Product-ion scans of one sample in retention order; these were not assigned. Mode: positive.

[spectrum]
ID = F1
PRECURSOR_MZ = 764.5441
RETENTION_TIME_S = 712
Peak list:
229.1228   4
279.0686   3
305.0408   4
305.1296   3
327.0959   3
327.1323   3
328.0934   2
445.2442   3
453.1810   4
453.2280   18
454.1464   3
454.2179   7
467.2922   4
566.3626   3
579.3285   4
579.3745   17
580.3875   5
591.5502   2
632.5540   3
633.0797   5
674.3660   3
705.5067   36
705.6185   3
706.5067   19
707.5016   8
718.4594   4
725.4225   2
725.4877   10
726.4611   4
726.4902   4
727.2797   3
727.4873   100
728.4706   4
732.3944   3
734.5609   3
735.5571   3

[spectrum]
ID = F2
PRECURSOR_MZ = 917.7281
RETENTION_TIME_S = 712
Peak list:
181.9873   9
191.1478   12
213.0555   20
213.1108   10
216.0572   9
217.1013   45
231.2063   12
317.2153   25
319.2458   11
341.0724   17
359.2595   11
408.9741   12
593.5030   11
599.5112   13
631.5430   15
635.4622   8
636.4644   14
641.5188   10
643.6046   11
651.5718   11
705.4871   8
727.4788   21
762.6965   10
763.5414   8
774.6132   8
786.0105   11
853.6460   32
854.6550   9
881.0261   9
886.6151   8
900.6082   10
913.2501   14
913.7352   8
913.7924   9
914.6561   11
917.7335   100

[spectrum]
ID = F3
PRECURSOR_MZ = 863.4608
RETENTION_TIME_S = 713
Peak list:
135.1643   4
158.9620   4
173.0773   5
189.0115   6
317.2077   3
325.2904   5
351.2108   3
389.0051   3
449.1315   5
453.2317   3
513.4715   4
541.4309   5
564.3757   5
565.3455   3
631.5396   3
648.7276   5
691.4776   3
706.5086   3
726.4638   3
727.4918   100
728.4062   5
728.4943   57
728.6259   5
729.4886   15
792.5146   4
793.4616   4
794.6074   3
795.5134   3
797.5685   3
797.6490   3
813.5912   4
815.5951   5
819.6530   4
823.6387   5
860.6933   3
861.6844   4

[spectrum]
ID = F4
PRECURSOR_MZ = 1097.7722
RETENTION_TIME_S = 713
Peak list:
101.0694   19
135.0148   18
145.0993   14
161.0163   16
226.9551   28
244.9567   15
256.9688   13
301.2198   15
306.8972   18
311.2906   14
362.2409   14
390.9539   15
391.0331   11
393.2930   13
398.4642   13
471.3259   15
541.4922   13
586.2141   14
643.4731   11
669.3933   13
674.9730   13
683.5670   12
702.5194   14
727.4236   12
727.4897   41
728.5002   19
782.6219   11
803.7333   12
822.5285   13
892.6885   11
960.7062   13
1025.7449   15
1095.6831   21
1095.7401   20
1095.8037   15
1097.7808   100

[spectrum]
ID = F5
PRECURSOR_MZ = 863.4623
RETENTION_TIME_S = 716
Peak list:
163.1180   3
217.1028   5
258.0705   3
279.2223   3
290.0818   3
310.2719   2
312.2562   2
367.0596   4
395.1475   2
421.2106   2
470.2820   4
471.3728   3
476.0180   2
558.3599   2
564.5155   3
565.3565   4
590.4965   3
663.3271   3
705.5205   3
727.2603   3
727.3114   3
727.3881   5
727.4910   100
727.5839   4
727.7179   4
728.4876   42
729.0223   3
729.4932   16
790.9175   3
793.4862   5
819.5901   3
825.5895   3
825.6131   4
860.7094   3
861.4568   3
861.5226   4

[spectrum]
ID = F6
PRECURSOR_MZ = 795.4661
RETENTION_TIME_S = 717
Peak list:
107.0836   3
109.0967   3
111.1183   3
126.9702   4
132.9944   5
176.9912   7
195.0038   60
196.0029   3
198.9686   9
216.9863   3
265.2704   3
295.0063   3
309.1243   3
378.2939   3
427.2082   3
515.2620   3
603.5417   11
604.5305   6
625.5197   5
643.5250   4
643.6102   3
698.5349   3
727.3524   3
727.4844   100
728.4816   38
728.7958   3
729.4966   10
729.5540   3
731.5021   3
736.3759   3
743.0201   3
757.0608   3
762.4431   3
764.4140   4
793.4794   8
793.5298   7

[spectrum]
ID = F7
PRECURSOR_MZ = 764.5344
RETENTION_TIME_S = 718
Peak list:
141.0973   2
308.2860   2
327.0737   5
328.0843   3
453.2198   8
454.2234   8
579.3601   12
580.3632   8
705.5018   36
706.4998   12
707.5195   7
725.4764   3
726.4671   2
727.4036   2
727.4826   100
728.4913   11

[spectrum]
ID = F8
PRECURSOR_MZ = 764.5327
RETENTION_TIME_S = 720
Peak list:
327.0865   3
453.2117   9
454.2126   3
579.3512   18
580.3527   8
705.4992   44
706.4933   14
707.5161   3
725.4595   2
727.4760   100
728.4779   10

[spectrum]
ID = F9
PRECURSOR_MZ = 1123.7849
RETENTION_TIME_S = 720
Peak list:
125.1278   52
178.1711   46
216.9269   91
217.0899   59
226.9275   49
226.9534   66
245.0953   66
261.1149   59
313.2499   42
331.2842   42
333.1276   48
338.0377   50
353.0465   40
369.1828   69
375.9895   49
418.9838   43
420.8803   41
421.0689   51
486.1894   49
499.3881   46
557.9280   46
564.2222   50
597.3267   40
647.2697   41
715.0729   54
727.4758   86
728.4780   44
729.4650   49
729.5198   51
730.4820   49
853.6135   44
853.7452   46
1054.7938   49
1086.9294   58
1118.8428   45
1121.7626   100

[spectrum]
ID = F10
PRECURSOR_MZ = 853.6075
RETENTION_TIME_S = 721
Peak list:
139.9894   3
148.9787   4
149.0985   5
152.0812   3
153.1391   5
154.9889   4
187.0256   5
249.0600   3
263.0578   4
278.1234   5
334.2999   4
385.2923   3
389.2614   3
453.3354   5
525.1953   6
531.1597   5
541.4755   4
571.4989   5
602.9582   3
615.5579   5
623.4173   3
654.2192   3
710.9654   4
715.6623   4
727.4626   16
728.4739   10
729.4933   3
747.3792   4
760.3991   3
767.4791   5
788.4698   3
817.0280   4
819.5191   4
851.5261   3
851.5943   10
853.6108   100

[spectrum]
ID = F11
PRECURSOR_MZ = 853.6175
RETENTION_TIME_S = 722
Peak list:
135.1198   18
144.1072   22
146.0700   14
152.0646   20
152.1056   23
164.0050   19
257.0344   15
265.0943   16
267.0754   16
268.0700   15
283.1679   18
295.1006   19
335.2349   14
349.1882   21
426.2973   19
435.1237   16
577.9825   23
599.5042   22
619.4819   15
643.4017   15
650.3510   16
652.2833   20
679.3345   25
707.5132   15
707.5726   23
727.4862   100
728.4908   94
735.3797   20
750.4094   16
825.4092   14
849.5974   16
850.6594   14
851.5067   15
851.5583   16
851.6133   59
851.7402   29

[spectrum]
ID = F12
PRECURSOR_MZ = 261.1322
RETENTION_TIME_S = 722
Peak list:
118.9706   16
220.8649   11
261.1310   100

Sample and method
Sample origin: Trachymyrmex septentrionalis fungus garden (with Leucoagaricus fungus)
MS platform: maXis
Health: healthy
Latitude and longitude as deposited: 33.01 N, 81.90 W
Extract: dichloromethane-methanol 2:1
Setting: Georgia (colony collection site)
Material: fungus garden
Method: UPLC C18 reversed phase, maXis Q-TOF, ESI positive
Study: Fungus-growing T. septentrionalis Gardens Extracts LC-MS/MS
